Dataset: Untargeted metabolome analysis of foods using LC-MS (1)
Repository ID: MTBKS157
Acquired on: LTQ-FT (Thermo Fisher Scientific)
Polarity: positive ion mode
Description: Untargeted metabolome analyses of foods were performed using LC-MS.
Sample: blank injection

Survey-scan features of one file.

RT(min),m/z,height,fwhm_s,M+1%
73.03,359.731,9.4e3,11,-
73.03,539.599,8.8e3,9,-
73.06,424.948,2.5e4,7,-
73.06,920.697,1.9e4,9,-
73.06,524.137,1.5e4,11,-
73.06,424.954,1.5e4,13,-
73.06,394.600,1.3e4,9,-
73.06,605.088,1.0e4,24,-
73.06,611.601,8.0e3,13,-
73.06,483.395,6.8e3,24,-
73.06,253.075,6.7e3,24,-
73.09,777.721,2.3e4,22,-
73.09,777.712,2.2e4,16,-
73.09,424.940,1.7e4,18,-
73.09,1129.402,1.5e4,26,-
73.09,564.718,1.3e4,28,-
73.09,750.985,1.1e4,19,-
73.09,516.723,1.1e4,28,-
73.09,517.591,1.0e4,12,-
73.09,448.537,9.3e3,28,-
73.09,324.206,9.3e3,16,-
73.09,253.093,7.9e3,24,-
73.09,253.100,6.2e3,24,-
73.11,613.789,6.1e4,12,-
73.11,690.510,6.0e4,14,-
73.11,651.179,5.4e4,22,-
73.11,677.020,4.1e4,28,-
73.11,552.412,3.6e4,13,-
73.11,253.079,3.1e4,5,-
73.11,394.580,3.0e4,18,-
73.11,424.933,3.0e4,10,-
73.11,751.769,2.6e4,20,-
73.11,460.341,2.2e4,20,-
73.11,560.756,1.9e4,22,-
73.11,532.124,1.5e4,17,-
73.11,516.229,1.5e4,22,-
73.11,368.275,1.3e4,22,-
73.11,650.158,1.2e4,15,91
73.11,1118.862,1.1e4,26,-
73.11,670.707,9.8e3,26,-
73.11,163.848,8.0e3,13,-
73.11,506.148,7.7e3,19,-
73.11,253.093,6.6e3,24,-
73.14,253.085,5.3e6,26,12
73.14,505.164,1.3e6,17,31
73.14,690.486,4.5e4,10,-
73.14,613.768,4.3e4,10,-
73.14,789.121,3.5e4,7,-
73.14,479.848,1.9e4,24,-
73.14,658.664,1.7e4,13,48
73.14,502.179,1.5e4,19,-
73.14,552.387,1.5e4,8,-
73.14,460.330,1.3e4,7,-
73.14,857.128,1.3e4,32,-
73.14,424.916,1.2e4,17,-
73.14,394.566,1.2e4,18,-
73.14,254.083,1.1e4,26,-
73.14,525.140,1.1e4,22,-
73.14,605.050,1.0e4,30,-
73.14,613.750,8.9e3,7,-
73.14,776.187,7.4e3,19,105
73.14,650.085,7.4e3,22,-
73.17,253.082,1.6e5,26,13
73.17,776.717,1.2e5,22,51
73.17,562.950,4.8e4,24,-
73.17,1120.605,4.4e4,26,-
73.17,1124.107,4.0e4,26,-
73.17,563.832,3.5e4,28,-
73.17,748.640,3.5e4,22,-
73.17,1127.632,3.5e4,26,-
73.17,613.689,3.5e4,24,-
73.17,394.575,3.4e4,15,-
73.17,612.644,3.4e4,26,-
73.17,1122.354,3.1e4,22,-
73.17,847.064,2.7e4,26,-
73.17,460.335,2.7e4,12,-
73.17,1125.867,2.4e4,24,-
73.17,561.631,1.9e4,24,-
73.17,368.270,1.6e4,19,-
73.17,480.168,1.6e4,22,-
73.17,482.099,1.4e4,30,-
73.17,841.121,1.3e4,24,-
73.17,449.940,1.3e4,28,-
73.17,859.124,1.2e4,12,86
73.17,537.571,1.1e4,10,-
73.17,517.343,1.0e4,26,-
73.17,564.275,1.0e4,28,-
73.17,482.747,9.7e3,22,-
73.17,558.578,9.6e3,19,-
73.17,508.169,8.7e3,17,-
73.17,613.736,6.2e3,12,-
73.20,964.821,7.2e4,24,-
73.20,613.780,6.4e4,13,-
73.20,690.499,6.4e4,12,-
73.20,962.240,6.3e4,24,-
73.20,519.210,6.2e4,24,22
73.20,562.070,5.8e4,24,-
73.20,517.715,5.4e4,24,-
73.20,843.093,5.2e4,26,-
73.20,967.416,5.2e4,24,-
73.20,747.084,4.9e4,22,-
73.20,750.201,4.8e4,24,-
73.20,614.738,4.7e4,24,-
73.20,789.138,4.7e4,12,-
73.20,516.971,4.4e4,26,-
73.20,552.403,4.4e4,12,-
73.20,959.672,4.3e4,24,-
73.20,675.748,4.1e4,24,-
73.20,673.218,4.0e4,26,-
73.20,560.319,3.7e4,24,-
73.20,518.461,3.7e4,24,-
73.20,561.193,3.3e4,26,-
73.20,424.929,3.2e4,20,-
73.20,610.564,2.8e4,26,-
73.20,839.159,2.8e4,22,-
73.20,846.068,2.8e4,24,-
73.20,481.132,2.7e4,28,-
73.20,966.117,2.5e4,24,-
73.20,1343.873,2.4e4,22,-
73.20,520.713,2.3e4,24,-
73.20,559.447,2.3e4,20,-
73.20,502.186,2.1e4,12,-
73.20,1353.990,2.1e4,28,-
73.20,519.960,2.1e4,24,51
73.20,963.529,2.1e4,24,-
73.20,671.960,2.0e4,24,-
73.20,483.071,1.9e4,24,-
73.20,519.585,1.9e4,22,62
73.20,518.088,1.8e4,24,-
73.20,518.835,1.8e4,24,-
73.20,483.720,1.8e4,28,-
73.20,840.139,1.7e4,26,-
73.20,960.954,1.6e4,26,-
73.20,845.074,1.6e4,28,-
73.20,1348.912,1.6e4,28,-
73.20,480.489,1.6e4,24,-
73.20,615.791,1.5e4,28,-
73.20,562.510,1.5e4,26,-
73.20,481.776,1.4e4,28,-
73.20,559.883,1.4e4,26,-
73.20,674.480,1.4e4,28,-
73.20,449.378,1.3e4,19,-
73.20,842.106,1.3e4,26,-
73.20,658.161,1.2e4,22,-
73.20,749.420,1.1e4,30,-
73.20,856.159,1.1e4,21,-
73.20,1110.080,1.1e4,26,-
73.20,450.786,1.1e4,26,-
73.20,448.258,1.1e4,10,-
73.20,254.092,9.9e3,8,-
73.20,778.218,9.5e3,17,-
73.20,603.053,9.4e3,32,-
73.20,251.879,8.5e3,12,-
73.20,505.178,7.0e3,17,-
73.20,552.366,6.6e3,8,-
73.20,253.096,6.4e3,19,-
73.23,650.176,1.3e5,24,91
73.23,855.131,1.6e4,30,66
73.23,450.504,1.5e4,24,-
73.23,745.536,1.2e4,26,-
73.23,552.433,9.0e3,12,-
73.23,858.130,8.7e3,34,-
73.23,846.141,7.8e3,26,-
73.25,776.216,8.6e4,14,-
73.25,253.079,3.1e4,14,-
73.25,424.923,1.9e4,13,-
73.25,651.681,1.6e4,22,-
73.25,324.207,8.8e3,12,-
73.25,127.331,8.1e3,14,-
73.25,847.132,7.2e3,12,-
73.28,524.639,2.0e4,22,-
73.31,254.089,3.9e5,16,11
73.37,690.507,3.0e4,12,-
73.37,613.786,2.8e4,12,-
73.37,424.934,1.5e4,23,-
73.37,552.420,1.4e4,11,-
73.37,859.127,9.4e3,11,-
73.43,690.525,2.0e4,11,-
73.43,502.208,8.0e3,19,-
73.43,364.269,6.1e3,9,-
73.52,324.207,6.6e3,11,-
73.58,254.089,5.9e4,6,-
73.58,613.807,1.1e4,15,-
73.58,424.947,6.1e3,7,-
73.67,690.484,8.9e3,14,-
73.74,690.476,7.0e3,12,-
73.74,343.266,6.2e3,27,-
73.77,324.207,8.4e3,18,-
73.81,613.775,7.4e3,12,-
73.81,346.258,7.3e3,34,-
73.94,613.795,6.9e3,7,-
74.04,324.207,7.7e3,14,-
74.25,311.221,6.2e3,94,-
74.59,254.089,7.5e3,14,12
74.69,690.484,7.2e3,10,-
74.69,341.250,6.2e3,78,-
74.79,254.089,6.0e3,16,-
74.88,346.258,9.2e3,73,-
74.88,690.512,7.0e3,47,-
74.88,613.785,6.7e3,26,-
75.26,343.266,9.2e3,90,20
75.30,346.258,9.4e3,16,-
75.30,613.789,6.6e3,19,-
75.37,613.804,6.5e3,30,-
75.40,324.207,1.0e4,140,16
75.44,690.504,6.2e3,8,-
75.51,613.798,6.1e3,30,-
75.55,690.540,7.3e3,15,-
75.55,613.819,7.2e3,17,-
75.79,690.501,6.0e3,15,-
75.97,346.258,1.1e4,62,24
76.19,613.797,7.1e3,18,-
76.44,690.508,6.8e3,28,-
76.44,613.787,6.5e3,21,-
76.51,311.221,6.8e3,56,-
76.58,253.086,1.7e4,66,-
76.58,324.207,8.1e3,62,-
76.58,613.799,6.3e3,21,-
76.58,690.521,6.1e3,21,-
76.69,690.529,6.5e3,11,-
76.69,613.809,6.4e3,11,-
76.86,613.770,6.5e3,12,-
76.90,359.261,6.8e3,168,-
76.97,832.505,8.5e3,21,48
76.97,378.285,6.0e3,100,-
77.00,613.788,7.0e3,19,-
77.15,788.478,1.0e4,19,42
77.15,311.221,6.7e3,15,-
77.19,613.797,6.4e3,19,-
77.26,311.221,6.4e3,8,20
77.29,690.519,6.7e3,30,-
77.36,744.452,1.5e4,21,41
77.40,690.489,6.7e3,26,-
77.43,311.221,6.2e3,9,-
77.58,700.426,1.6e4,22,38
77.62,253.086,1.1e4,26,20
77.69,311.221,7.8e3,18,-
77.73,613.757,6.6e3,30,-
77.80,690.504,7.1e3,26,-
77.83,364.269,1.9e4,399,-
77.83,656.400,1.5e4,24,39
77.87,324.207,8.1e3,35,22
77.87,378.285,6.2e3,100,25
77.91,373.240,6.1e3,221,26
77.94,690.474,7.0e3,26,-
77.98,311.221,7.3e3,26,-
78.01,612.374,1.2e4,24,36
78.12,253.086,1.1e4,37,-
78.12,613.784,7.7e3,30,-
78.19,613.770,8.1e3,24,-
78.19,690.489,8.1e3,15,-
78.23,568.348,9.5e3,22,34
78.49,324.207,8.1e3,15,-
78.59,613.759,6.5e3,41,-
78.59,311.221,6.2e3,30,-
78.70,346.258,1.0e4,299,-
78.74,253.086,1.0e4,45,-
78.77,324.207,8.8e3,81,22
78.77,690.470,6.7e3,13,-
78.85,311.221,7.9e3,11,22
78.96,613.814,6.1e3,13,-
78.99,311.221,7.2e3,28,-
79.03,327.271,7.7e3,128,-
79.03,613.777,6.3e3,13,-
79.06,690.496,6.6e3,15,-
79.39,327.271,6.7e3,22,29
79.49,327.271,7.1e3,11,27
79.49,690.506,6.1e3,25,-
79.53,343.266,1.8e4,192,20
79.60,690.485,6.6e3,23,-
79.60,613.767,6.1e3,23,-
79.77,690.494,6.5e3,10,-
79.77,613.776,6.4e3,13,-
79.81,253.086,7.4e3,17,16
80.33,327.271,8.7e3,46,-
80.40,324.207,8.0e3,34,-
80.44,690.507,6.9e3,42,-
80.44,613.789,6.7e3,25,-
80.47,311.221,7.3e3,17,-
80.55,324.207,8.1e3,13,26
80.55,690.494,6.8e3,11,-
80.55,426.288,6.4e3,475,-
80.69,253.086,6.7e3,21,19
80.73,327.271,9.1e3,45,-
80.73,311.221,6.3e3,21,-
80.76,613.808,7.4e3,16,-
80.76,690.531,7.0e3,23,-
80.86,253.086,6.3e3,15,18
80.97,690.519,6.3e3,32,-
81.04,324.207,7.8e3,42,-
81.22,690.529,6.6e3,10,-
81.22,613.806,6.2e3,15,-
81.42,613.792,6.7e3,32,-
81.49,690.483,6.2e3,17,-
81.49,613.766,6.2e3,17,-
81.53,311.221,6.2e3,17,28
81.53,690.499,6.1e3,30,-
81.92,324.207,7.7e3,53,-
81.92,311.221,6.3e3,19,-
81.95,613.809,6.7e3,34,-
81.95,690.532,6.6e3,28,-
82.09,690.520,6.3e3,15,-
82.17,374.363,1.1e4,30,26
82.31,690.545,6.4e3,19,-
82.35,327.271,9.4e3,76,-
82.42,613.800,6.4e3,19,-
82.42,690.523,6.1e3,8,-
82.93,327.271,1.1e4,35,-
83.20,341.250,2.6e4,169,-
83.20,376.287,1.6e4,95,-
83.24,346.259,8.8e3,340,22
83.27,390.303,6.2e3,101,-
83.27,613.844,6.1e3,10,-
83.37,613.833,6.4e3,26,-
83.41,324.207,7.4e3,16,26
83.44,297.242,7.3e3,49,-
83.54,613.824,6.2e3,16,-
83.61,327.271,1.0e4,41,9
83.80,343.266,6.4e3,48,-
83.80,690.533,6.2e3,13,-
83.87,324.207,7.9e3,33,28
83.87,297.242,7.7e3,26,-
84.00,327.271,1.0e4,60,-
84.00,332.279,6.2e3,74,18
84.14,690.567,6.5e3,14,-
84.23,613.813,6.6e3,16,-
84.33,297.242,7.7e3,20,20
84.43,690.527,6.1e3,12,-
84.43,613.805,6.1e3,16,-
84.57,613.792,6.7e3,25,-
84.57,690.512,6.2e3,17,-
84.70,394.298,1.2e4,197,19
84.77,324.207,7.5e3,96,-
84.81,297.242,7.9e3,23,24
84.92,297.242,8.5e3,8,22
84.95,690.536,6.5e3,27,-
84.95,613.819,6.1e3,19,-
84.99,690.544,6.2e3,23,-
85.29,690.549,6.4e3,27,-
85.29,613.823,6.1e3,27,-
85.57,690.561,6.5e3,22,-
85.57,613.834,6.5e3,20,-
85.77,690.580,6.4e3,8,-
85.77,613.851,6.1e3,8,-
85.87,613.842,7.4e3,17,-
85.87,690.570,7.3e3,10,-
85.91,512.272,6.5e3,10,-
85.94,297.242,9.2e3,41,-
85.94,324.207,6.8e3,13,-
86.08,613.831,6.4e3,29,-
86.59,324.207,7.8e3,69,24
86.59,332.279,6.2e3,59,-
86.75,332.279,6.8e3,10,-
86.89,332.279,6.7e3,14,24
86.96,408.277,8.0e3,340,-
87.30,613.799,6.2e3,14,-
87.44,324.207,6.5e3,31,-
87.54,613.809,6.2e3,14,-
87.84,613.805,6.0e3,36,-
87.88,324.207,6.7e3,151,27
88.08,690.534,6.3e3,57,-
88.45,267.172,7.1e3,18,14
88.45,690.499,6.1e3,24,-
88.68,690.507,6.1e3,24,-
88.78,535.838,7.2e3,8,-
88.81,936.568,7.5e3,40,54
88.88,613.802,6.2e3,14,-
89.09,892.542,1.5e4,45,49
89.30,849.519,1.6e4,43,32
89.40,848.516,3.6e4,41,-
89.40,327.271,1.4e4,292,-
89.47,613.780,6.3e3,32,-
89.53,690.514,6.5e3,33,-
89.63,458.278,7.4e3,229,-
89.70,804.488,4.5e4,39,48
89.70,787.463,6.5e3,47,48
89.95,613.805,6.3e3,30,-
89.95,690.529,6.0e3,23,-
89.98,297.242,1.7e4,257,18
89.98,332.279,1.1e4,211,19
89.98,743.436,7.3e3,36,43
90.02,760.462,5.8e4,38,38
90.05,327.271,1.6e4,48,-
90.30,716.436,4.8e4,38,38
90.30,699.410,7.3e3,32,55
90.33,690.543,6.3e3,15,-
90.47,297.242,1.5e4,15,-
90.47,324.207,6.2e3,127,-
90.65,672.410,3.7e4,40,37
90.65,332.279,7.7e3,36,-
90.65,655.384,6.9e3,40,40
90.79,297.242,1.5e4,31,19
90.82,327.271,1.7e4,34,-
90.93,628.384,2.6e4,38,37
91.32,584.358,1.3e4,41,36
91.50,343.266,8.3e3,160,24
91.54,332.279,6.4e3,154,-
91.72,522.249,1.0e4,20,41
91.75,536.264,8.8e3,20,36
91.90,297.242,1.7e4,107,-
